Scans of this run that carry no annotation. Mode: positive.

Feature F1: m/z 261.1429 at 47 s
mz_array = [85.0427, 130.0512, 132.1024, 185.1201, 197.1309, 198.1192, 242.1379, 243.1377, 244.1246, 245.0970]
intensity_array = [16, 16, 59, 19, 52, 14, 29, 100, 55, 12]

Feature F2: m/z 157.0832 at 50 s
mz_array = [111.0799, 132.0782, 157.0838]
intensity_array = [19, 20, 100]

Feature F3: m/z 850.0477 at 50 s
mz_array = [339.9445, 451.9475, 523.9661, 543.9589, 583.9619, 675.9826, 676.9999, 808.0014, 809.0078, 850.0411]
intensity_array = [6, 7, 6, 8, 4, 9, 7, 100, 23, 18]

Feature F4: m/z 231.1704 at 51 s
mz_array = [85.0477, 131.9771, 132.1027, 157.0974, 185.1694, 186.0208, 187.1434, 188.1123, 213.1297]
intensity_array = [60, 61, 28, 47, 100, 48, 40, 43, 57]

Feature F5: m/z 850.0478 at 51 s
mz_array = [319.9302, 431.9368, 482.0237, 543.9579, 563.9730, 658.0151, 675.9775, 807.9979, 809.0068, 850.0445]
intensity_array = [6, 6, 5, 6, 5, 5, 13, 100, 18, 43]

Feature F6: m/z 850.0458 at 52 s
mz_array = [175.0093, 175.9904, 246.9182, 431.9553, 543.9555, 583.9798, 675.9897, 808.0077, 809.0135, 850.0482]
intensity_array = [5, 5, 6, 5, 7, 7, 10, 100, 14, 33]

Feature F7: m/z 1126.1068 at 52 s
mz_array = [188.0705, 189.0760, 203.1398, 205.0978, 206.1026, 922.0203, 923.0042]
intensity_array = [45, 6, 7, 100, 8, 39, 5]

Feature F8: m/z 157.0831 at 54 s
mz_array = [111.0751, 157.0854]
intensity_array = [18, 100]

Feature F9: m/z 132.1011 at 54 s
mz_array = [86.0945, 113.9609, 132.0997]
intensity_array = [15, 30, 100]

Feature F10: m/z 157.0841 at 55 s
mz_array = [110.0747, 123.9724, 157.0845]
intensity_array = [29, 6, 100]

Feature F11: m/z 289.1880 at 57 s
mz_array = [130.0496, 132.1036, 172.0998, 185.1673, 197.0751, 211.2006, 213.1557, 229.1250, 272.1568, 289.1861]
intensity_array = [19, 31, 28, 21, 24, 19, 45, 25, 100, 40]

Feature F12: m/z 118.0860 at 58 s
mz_array = [113.0221, 118.0856]
intensity_array = [14, 100]

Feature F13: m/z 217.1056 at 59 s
mz_array = [157.0852, 158.0868, 178.1645, 183.1042, 199.0967, 217.1088]
intensity_array = [10, 6, 6, 4, 4, 100]

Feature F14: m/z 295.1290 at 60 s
mz_array = [120.0835, 130.0471, 163.0308, 166.0936, 182.0790, 237.2180, 249.0693, 253.2112, 293.1451, 295.1314]
intensity_array = [21, 31, 13, 27, 22, 23, 14, 20, 19, 100]

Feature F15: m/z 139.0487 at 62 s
mz_array = [98.9837, 121.0408, 121.8665, 139.0466]
intensity_array = [28, 100, 14, 62]

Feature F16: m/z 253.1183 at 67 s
mz_array = [147.1138, 175.0918, 181.1582, 188.9706, 203.1827, 207.1090, 235.1013, 237.1282, 237.2183, 253.1163]
intensity_array = [10, 11, 8, 12, 11, 19, 9, 10, 24, 100]

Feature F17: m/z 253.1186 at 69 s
mz_array = [98.1051, 110.0736, 125.0962, 153.1243, 166.0875, 208.0960, 235.1386, 237.2238, 251.1827, 253.1203]
intensity_array = [9, 17, 11, 11, 14, 14, 13, 12, 9, 100]

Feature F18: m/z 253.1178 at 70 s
mz_array = [99.0426, 107.0853, 113.1339, 129.1017, 166.0865, 175.0888, 181.1552, 207.1018, 237.2228, 253.1189]
intensity_array = [14, 17, 17, 13, 78, 16, 13, 14, 38, 100]

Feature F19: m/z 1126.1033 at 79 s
mz_array = [188.0707, 189.0747, 205.0974, 206.1005, 922.0070, 923.0082]
intensity_array = [35, 6, 100, 11, 25, 6]

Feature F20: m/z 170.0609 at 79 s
mz_array = [141.9144, 147.9464, 155.0348, 159.0697, 170.0643]
intensity_array = [5, 16, 14, 15, 100]

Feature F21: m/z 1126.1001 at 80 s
mz_array = [188.0706, 189.0730, 205.0971, 206.0999, 922.0095, 923.0139]
intensity_array = [41, 7, 100, 11, 28, 5]

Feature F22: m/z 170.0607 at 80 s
mz_array = [109.0668, 111.0437, 170.0582]
intensity_array = [20, 18, 100]

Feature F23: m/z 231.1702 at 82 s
mz_array = [86.0995, 118.0857, 119.0962, 132.1016, 184.1190, 185.1650, 190.9608, 231.1668]
intensity_array = [16, 5, 7, 7, 13, 4, 6, 100]

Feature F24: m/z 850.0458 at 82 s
mz_array = [188.0645, 205.0985, 411.9389, 471.9751, 563.9644, 655.9814, 675.9763, 808.0045, 808.9986, 850.0396]
intensity_array = [11, 7, 6, 6, 11, 8, 7, 100, 13, 26]

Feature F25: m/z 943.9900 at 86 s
mz_array = [205.1016, 325.2175, 339.0694, 340.1693, 555.0309, 566.0770, 623.1923, 648.9695, 728.0694, 943.9882]
intensity_array = [5, 5, 6, 5, 6, 6, 5, 10, 4, 100]

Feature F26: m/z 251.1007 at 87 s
mz_array = [132.9082, 181.1207, 208.0659, 251.0972]
intensity_array = [8, 4, 12, 100]

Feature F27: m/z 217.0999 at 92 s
mz_array = [144.0818, 164.1151, 165.0904, 170.0608, 193.0150, 199.0931, 199.1277, 200.0909, 201.7756, 217.0991]
intensity_array = [10, 7, 11, 15, 22, 12, 6, 19, 6, 100]

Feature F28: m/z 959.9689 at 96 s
mz_array = [169.0579, 245.0923, 429.0700, 677.9800, 686.7232, 713.9705, 825.9506, 844.9902, 957.9893, 959.9724]
intensity_array = [25, 15, 20, 15, 16, 20, 22, 14, 100, 37]

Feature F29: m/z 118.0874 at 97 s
mz_array = [118.0853]
intensity_array = [100]

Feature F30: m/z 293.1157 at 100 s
mz_array = [95.0484, 119.0458, 120.0811, 136.0808, 166.0846, 182.0795, 187.0861, 247.1059, 277.1172, 293.1140]
intensity_array = [25, 26, 63, 54, 30, 34, 26, 25, 35, 100]

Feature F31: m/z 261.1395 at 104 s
mz_array = [105.0531, 132.1013, 170.1018, 212.9895, 227.1451, 244.1225, 245.0870, 245.1039, 251.1445, 261.1364]
intensity_array = [9, 12, 13, 15, 11, 20, 11, 11, 10, 100]

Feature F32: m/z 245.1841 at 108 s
mz_array = [85.0280, 138.1365, 189.0786, 190.9123, 191.8632]
intensity_array = [100, 64, 80, 25, 14]

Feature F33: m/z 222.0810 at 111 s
mz_array = [95.0862, 96.0762, 150.0597, 162.1042, 174.0851, 176.0730, 183.0178, 199.0595]
intensity_array = [59, 55, 72, 68, 20, 100, 47, 34]

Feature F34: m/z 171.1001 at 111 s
mz_array = [130.0110, 142.0871, 171.1010]
intensity_array = [19, 13, 100]

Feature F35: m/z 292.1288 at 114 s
mz_array = [132.0807, 139.0448, 154.0965, 160.0773, 176.0799, 188.0712, 205.0942, 257.1728, 290.1765, 292.1318]
intensity_array = [54, 29, 30, 22, 34, 41, 69, 19, 21, 100]

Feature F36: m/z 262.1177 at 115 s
mz_array = [95.0619, 143.1245, 160.0700, 164.1104, 188.0703, 199.0882, 205.0962, 206.1044, 213.1403, 262.1212]
intensity_array = [21, 29, 18, 27, 34, 20, 36, 18, 25, 100]

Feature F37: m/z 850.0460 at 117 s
mz_array = [248.9121, 543.9617, 675.9774, 676.9916, 808.0001, 809.0108, 850.0527]
intensity_array = [4, 12, 16, 5, 100, 23, 25]

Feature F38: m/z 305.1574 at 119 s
mz_array = [117.0677, 198.1130, 225.1049, 244.0889, 260.0753, 267.1081, 272.1450, 285.1280, 303.0410, 305.1620]
intensity_array = [11, 3, 10, 6, 11, 13, 11, 4, 8, 100]

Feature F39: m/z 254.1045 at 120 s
mz_array = [97.0642, 135.1160, 136.0729, 156.0769, 171.1322, 182.0779, 208.0953, 209.0991, 237.2297, 254.1044]
intensity_array = [24, 29, 35, 20, 17, 18, 100, 30, 25, 83]

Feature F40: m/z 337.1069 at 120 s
mz_array = [120.0792, 159.0921, 189.0724, 218.0701, 264.0752, 279.1007, 299.2753, 313.2020, 335.1672, 337.1055]
intensity_array = [10, 13, 14, 14, 11, 12, 12, 10, 36, 100]

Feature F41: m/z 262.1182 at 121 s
mz_array = [93.0433, 107.0709, 115.0825, 116.0736, 146.1126, 188.0725, 189.0845, 201.1319, 242.1457, 244.1214]
intensity_array = [53, 62, 51, 100, 46, 49, 94, 78, 50, 55]

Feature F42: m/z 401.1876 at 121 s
mz_array = [116.1098, 182.0742, 191.1091, 212.0869, 213.0964, 225.1233, 236.1080, 238.1329, 270.1674, 399.2190]
intensity_array = [13, 12, 13, 100, 21, 19, 12, 23, 11, 12]

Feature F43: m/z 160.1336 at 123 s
mz_array = [81.0748, 86.0983, 160.1345]
intensity_array = [16, 18, 100]

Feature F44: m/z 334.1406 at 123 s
mz_array = [147.1154, 154.0651, 157.0778, 158.1150, 170.0622, 188.0662, 196.0762, 205.0979, 253.1008, 334.1357]
intensity_array = [43, 37, 33, 79, 33, 100, 43, 49, 34, 67]

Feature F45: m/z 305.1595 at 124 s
mz_array = [107.0699, 136.0725, 137.0699, 144.0952, 159.0876, 170.1151, 171.1115, 181.0937, 287.1315, 305.1557]
intensity_array = [5, 5, 8, 6, 5, 6, 6, 5, 13, 100]

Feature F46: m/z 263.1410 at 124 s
mz_array = [91.0561, 116.0699, 173.1251, 178.0867, 189.1292, 198.1090, 221.9771, 239.0287, 246.0597, 263.1397]
intensity_array = [13, 20, 13, 15, 11, 11, 12, 10, 10, 100]

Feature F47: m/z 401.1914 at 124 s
mz_array = [159.0793, 169.1308, 212.0878, 213.0884, 214.1125, 229.1640, 252.1135, 253.1055, 315.1532, 399.2009]
intensity_array = [32, 14, 100, 26, 15, 15, 13, 12, 16, 15]

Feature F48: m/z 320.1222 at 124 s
mz_array = [88.0438, 114.0921, 120.0786, 160.0968, 249.1404, 273.1405, 287.1899, 299.1359, 303.2962, 320.1242]
intensity_array = [30, 26, 28, 37, 27, 27, 33, 28, 42, 100]

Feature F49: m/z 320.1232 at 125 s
mz_array = [130.0886, 150.0589, 155.0819, 174.1003, 188.0695, 205.1264, 215.1257, 278.2286, 282.0960, 320.1268]
intensity_array = [43, 40, 45, 46, 94, 49, 48, 42, 42, 100]

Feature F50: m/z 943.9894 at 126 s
mz_array = [195.0783, 198.0865, 204.0891, 401.1708, 567.2269, 606.0302, 634.4926, 695.9852, 858.3782, 943.9843]
intensity_array = [9, 12, 10, 11, 7, 9, 7, 7, 7, 100]

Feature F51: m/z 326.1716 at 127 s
mz_array = [95.0788, 110.0700, 139.1526, 155.1084, 156.0719, 213.1242, 280.1607, 283.1255, 307.1638, 326.1694]
intensity_array = [17, 28, 19, 22, 30, 19, 79, 18, 22, 100]

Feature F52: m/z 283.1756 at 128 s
mz_array = [157.1224, 159.0820, 177.1178, 178.0977, 225.1111, 243.2325, 253.0775, 265.1465, 267.1658, 283.1777]
intensity_array = [8, 10, 10, 13, 12, 15, 10, 12, 12, 100]

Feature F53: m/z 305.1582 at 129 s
mz_array = [86.0907, 120.0838, 138.0598, 151.0293, 159.0885, 188.0681, 215.0922, 225.1534, 248.1245, 303.0970]
intensity_array = [72, 52, 66, 53, 61, 100, 58, 76, 57, 59]

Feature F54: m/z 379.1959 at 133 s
mz_array = [143.1130, 199.1802, 220.1334, 264.0778, 283.2230, 291.0872, 311.1866, 359.1739, 377.2130, 379.1936]
intensity_array = [11, 10, 9, 11, 9, 21, 9, 10, 9, 100]

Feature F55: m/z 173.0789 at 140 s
mz_array = [128.1062, 130.1338, 131.9688, 132.8975, 150.0141, 173.0785]
intensity_array = [36, 39, 16, 8, 45, 100]

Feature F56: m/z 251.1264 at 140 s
mz_array = [120.0799, 129.0950, 151.1459, 171.0610, 180.1427, 181.0894, 191.0989, 193.0704, 229.0890, 251.1240]
intensity_array = [13, 9, 6, 12, 20, 10, 12, 12, 13, 100]

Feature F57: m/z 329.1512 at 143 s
mz_array = [136.0740, 137.0860, 159.1200, 169.1356, 172.1304, 183.1111, 197.1294, 215.1408, 269.1365, 303.1979]
intensity_array = [81, 34, 34, 100, 33, 68, 37, 32, 33, 30]

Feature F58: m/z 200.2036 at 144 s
mz_array = [112.0359, 122.0734, 156.0799, 159.0710, 175.1201, 176.9712, 200.1998]
intensity_array = [24, 32, 49, 27, 18, 22, 100]

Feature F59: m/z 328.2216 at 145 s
mz_array = [110.0681, 140.0615, 167.1052, 172.1344, 183.1306, 211.1447, 217.1537, 231.1712, 269.1384, 328.2210]
intensity_array = [13, 14, 14, 24, 15, 26, 14, 15, 16, 100]

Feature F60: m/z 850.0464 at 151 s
mz_array = [256.9616, 319.9286, 543.9615, 563.9733, 583.9849, 584.0115, 676.0012, 808.0007, 808.9925, 850.0447]
intensity_array = [6, 9, 7, 9, 5, 5, 6, 100, 24, 32]

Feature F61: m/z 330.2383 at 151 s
mz_array = [107.0488, 171.0997, 171.1486, 173.1266, 199.1450, 200.1434, 215.1065, 231.1728, 233.0880, 269.1373]
intensity_array = [24, 29, 83, 54, 100, 26, 23, 29, 23, 37]

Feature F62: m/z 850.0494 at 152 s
mz_array = [543.9545, 583.9787, 675.9730, 695.9880, 808.0010, 808.9991, 810.0065, 850.0402]
intensity_array = [9, 4, 10, 5, 100, 14, 5, 37]

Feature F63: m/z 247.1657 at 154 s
mz_array = [160.1312, 171.0955, 173.1300, 174.1377, 189.1097, 201.1289, 203.0632, 228.1228, 229.1240, 247.1665]
intensity_array = [41, 8, 21, 9, 18, 17, 9, 42, 18, 100]

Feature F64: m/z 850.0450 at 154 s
mz_array = [245.9362, 248.9153, 319.9419, 451.9467, 452.9425, 584.9911, 675.9790, 808.0034, 809.0089, 850.0547]
intensity_array = [6, 8, 8, 6, 6, 5, 5, 100, 19, 27]

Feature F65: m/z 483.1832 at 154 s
mz_array = [120.0796, 204.1255, 205.1286, 226.1073, 279.1265, 281.1398, 318.1290, 440.0988, 481.2598, 483.1857]
intensity_array = [11, 9, 8, 13, 7, 11, 8, 7, 100, 65]

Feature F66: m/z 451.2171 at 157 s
mz_array = [127.0301, 166.0815, 212.1478, 226.0994, 246.1277, 251.1328, 347.1422, 393.2089, 434.2386, 451.2137]
intensity_array = [7, 9, 8, 10, 15, 11, 8, 15, 8, 100]

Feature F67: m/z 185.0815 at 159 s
mz_array = [117.9828, 121.9530, 124.9913, 141.1561, 153.0502, 185.0839]
intensity_array = [18, 8, 19, 19, 15, 100]

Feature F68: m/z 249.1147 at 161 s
mz_array = [95.0831, 157.0704, 178.0670, 191.1039, 205.0837, 220.9420, 234.0752, 235.0775, 241.0515, 249.1141]
intensity_array = [8, 11, 9, 8, 9, 8, 8, 8, 9, 100]

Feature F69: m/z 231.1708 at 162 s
mz_array = [86.0975, 157.1291, 158.1375, 160.1344, 184.1707, 185.0980, 185.1251, 198.1669, 209.0337, 231.1720]
intensity_array = [25, 15, 11, 45, 65, 9, 11, 8, 9, 100]

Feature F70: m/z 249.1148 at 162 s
mz_array = [159.0768, 173.0514, 179.1084, 187.0670, 189.0559, 189.0890, 219.0982, 227.0990, 231.0982, 249.1138]
intensity_array = [10, 4, 6, 6, 5, 9, 5, 14, 4, 100]

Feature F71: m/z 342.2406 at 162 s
mz_array = [132.1067, 181.0511, 183.1516, 185.1730, 211.1469, 213.1643, 229.1527, 325.0957, 325.2217, 342.2416]
intensity_array = [35, 100, 35, 27, 38, 50, 54, 26, 32, 81]

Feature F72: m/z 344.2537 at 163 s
mz_array = [181.0489, 185.1653, 186.1689, 199.1811, 211.1422, 213.1623, 227.1708, 231.1751, 342.2406, 344.2510]
intensity_array = [92, 48, 35, 21, 36, 100, 27, 36, 26, 42]

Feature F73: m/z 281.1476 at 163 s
mz_array = [86.0960, 120.0828, 162.0876, 194.1188, 207.1129, 208.1116, 227.0967, 234.1228, 265.1460, 279.1831]
intensity_array = [48, 77, 60, 100, 88, 81, 47, 55, 47, 49]

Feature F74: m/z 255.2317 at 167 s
mz_array = [120.0827, 125.0974, 129.0629, 171.1331, 175.0484, 177.1510, 195.0975, 238.1090, 249.0555, 255.2303]
intensity_array = [56, 35, 54, 39, 39, 47, 63, 43, 38, 100]

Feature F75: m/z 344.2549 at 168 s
mz_array = [163.0767, 181.0481, 185.1661, 193.0490, 199.1818, 213.1605, 227.1820, 231.1698, 247.1646, 342.2245]
intensity_array = [63, 69, 100, 29, 37, 91, 48, 30, 30, 39]

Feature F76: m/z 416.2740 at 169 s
mz_array = [86.0945, 88.0394, 147.1182, 169.1372, 185.1643, 189.0445, 197.1311, 213.1570, 249.1615, 325.2187]
intensity_array = [37, 22, 21, 33, 100, 22, 35, 47, 21, 19]

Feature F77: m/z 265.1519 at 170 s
mz_array = [120.0838, 159.0765, 194.1143, 195.1170, 212.0564, 223.0926, 248.1670, 249.1116, 251.1834, 265.1543]
intensity_array = [33, 19, 66, 20, 12, 11, 14, 100, 11, 79]

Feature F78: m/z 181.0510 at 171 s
mz_array = [163.1286, 166.0585, 171.0599, 181.0506]
intensity_array = [6, 4, 11, 100]

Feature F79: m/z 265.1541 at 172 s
mz_array = [95.0471, 99.0783, 120.0795, 136.0833, 146.0733, 161.0525, 194.1195, 218.0748, 249.1109, 265.1547]
intensity_array = [11, 11, 25, 11, 11, 11, 28, 16, 100, 62]

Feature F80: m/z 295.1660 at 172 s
mz_array = [81.0686, 116.0664, 139.0454, 153.0471, 182.0548, 194.1162, 229.1489, 249.0780, 279.1429, 295.1636]
intensity_array = [21, 19, 26, 21, 17, 47, 21, 16, 32, 100]

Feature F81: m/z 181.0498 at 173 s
mz_array = [110.0322, 111.0739, 123.0422, 159.9736, 163.0433, 171.0614, 181.0519]
intensity_array = [11, 12, 16, 6, 7, 10, 100]

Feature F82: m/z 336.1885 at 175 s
mz_array = [107.0676, 143.1213, 206.0936, 240.1627, 273.1291, 274.1150, 316.2119, 319.2874, 334.1745, 334.2058]
intensity_array = [39, 100, 45, 73, 35, 45, 45, 83, 33, 34]

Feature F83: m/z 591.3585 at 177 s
mz_array = [89.0609, 133.0871, 177.1129, 179.0855, 213.1228, 265.1657, 269.1564, 275.1302, 327.2004, 591.3515]
intensity_array = [20, 59, 53, 14, 14, 18, 16, 15, 30, 100]

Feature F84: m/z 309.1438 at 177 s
mz_array = [89.0633, 97.0981, 139.0482, 231.0440, 272.1531, 274.0681, 280.1659, 291.1263, 307.1552, 309.1433]
intensity_array = [5, 5, 4, 5, 5, 3, 3, 11, 3, 100]

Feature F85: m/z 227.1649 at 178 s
mz_array = [125.0896, 127.1136, 139.1092, 151.1114, 153.0918, 163.1496, 191.1416, 209.1523, 209.1839, 210.1523]
intensity_array = [21, 71, 18, 55, 30, 23, 23, 100, 24, 21]

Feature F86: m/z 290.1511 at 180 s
mz_array = [132.0813, 158.1338, 171.0703, 174.0730, 197.0848, 216.1061, 220.0676, 234.1292, 247.1228, 290.1515]
intensity_array = [16, 21, 21, 18, 20, 23, 14, 14, 17, 100]

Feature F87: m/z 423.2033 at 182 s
mz_array = [120.0820, 167.0690, 168.0817, 193.0869, 194.0988, 220.0986, 289.1962, 291.1040, 405.1831, 406.2001]
intensity_array = [15, 100, 16, 25, 13, 16, 17, 29, 20, 15]

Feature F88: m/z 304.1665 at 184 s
mz_array = [99.0544, 158.0879, 189.1028, 191.1212, 209.1192, 216.1012, 233.1256, 258.1206, 259.1365, 304.1677]
intensity_array = [35, 11, 12, 12, 12, 44, 29, 16, 12, 100]

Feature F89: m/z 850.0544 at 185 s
mz_array = [248.9206, 299.9333, 523.9517, 543.9630, 563.9865, 603.2083, 675.9847, 808.0031, 809.0083, 850.0474]
intensity_array = [8, 5, 5, 5, 9, 10, 23, 100, 13, 37]

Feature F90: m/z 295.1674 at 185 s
mz_array = [115.0523, 116.0726, 139.1551, 156.0860, 171.1523, 185.1305, 211.0925, 276.1526, 289.1811, 295.1662]
intensity_array = [9, 13, 10, 10, 14, 17, 16, 14, 10, 100]

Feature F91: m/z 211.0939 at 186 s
mz_array = [97.1032, 118.8691, 135.1142, 147.1006, 149.0592, 153.0542, 175.1497, 177.0880, 195.1259, 211.0963]
intensity_array = [3, 1, 2, 4, 4, 2, 5, 3, 3, 100]

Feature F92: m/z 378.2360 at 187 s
mz_array = [76.0436, 84.0826, 120.0799, 189.1147, 190.1132, 219.1469, 243.1516, 247.1493, 248.1510, 311.1858]
intensity_array = [17, 12, 55, 100, 15, 13, 11, 46, 13, 11]

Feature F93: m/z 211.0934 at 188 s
mz_array = [98.9850, 167.0758, 195.1185, 195.1818, 211.0958]
intensity_array = [9, 7, 11, 8, 100]

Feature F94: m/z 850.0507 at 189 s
mz_array = [227.9251, 309.9681, 320.9140, 430.1729, 451.9558, 604.1919, 675.9824, 808.0022, 808.9980, 850.0536]
intensity_array = [11, 6, 8, 5, 6, 5, 17, 100, 18, 23]

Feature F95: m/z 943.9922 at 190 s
mz_array = [257.0690, 303.0739, 320.2374, 421.1768, 449.1618, 469.2765, 511.2739, 598.3063, 906.2059, 943.9930]
intensity_array = [12, 12, 15, 13, 10, 12, 11, 12, 10, 100]

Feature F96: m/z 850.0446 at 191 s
mz_array = [236.9585, 245.9366, 543.9743, 563.9568, 655.9756, 675.9801, 676.9755, 807.9968, 809.0155, 850.0438]
intensity_array = [11, 6, 6, 7, 6, 27, 8, 100, 17, 39]

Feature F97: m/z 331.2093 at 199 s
mz_array = [127.0864, 149.0594, 159.0908, 216.0967, 217.1003, 233.0680, 235.0881, 279.2028, 329.1583, 331.2076]
intensity_array = [9, 23, 8, 21, 9, 8, 8, 9, 9, 100]

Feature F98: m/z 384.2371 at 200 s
mz_array = [156.0786, 158.0929, 188.0719, 221.1450, 302.1718, 303.2161, 364.2451, 365.3138, 382.2222, 384.2351]
intensity_array = [4, 6, 5, 5, 5, 5, 8, 5, 9, 100]

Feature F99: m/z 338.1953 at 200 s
mz_array = [175.1043, 222.0724, 253.0534, 254.2711, 290.1707, 295.1934, 312.1770, 318.1744, 336.1932, 338.1929]
intensity_array = [41, 24, 37, 31, 25, 26, 37, 30, 51, 100]

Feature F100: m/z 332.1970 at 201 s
mz_array = [125.1007, 133.0851, 149.0702, 159.0947, 216.1017, 233.1297, 287.1258, 297.1703, 313.1509, 332.1941]
intensity_array = [14, 14, 18, 34, 53, 37, 17, 17, 12, 100]

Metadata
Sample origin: Homo sapiens
MS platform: maXis
Preparation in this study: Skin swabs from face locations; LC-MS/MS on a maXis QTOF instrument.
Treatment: Colgate facial cleanser
Time: day 14, 4 hours after use
Material: facial skin swab
Project: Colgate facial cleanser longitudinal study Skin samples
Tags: Facial cleanser, skin, temporal
Accession: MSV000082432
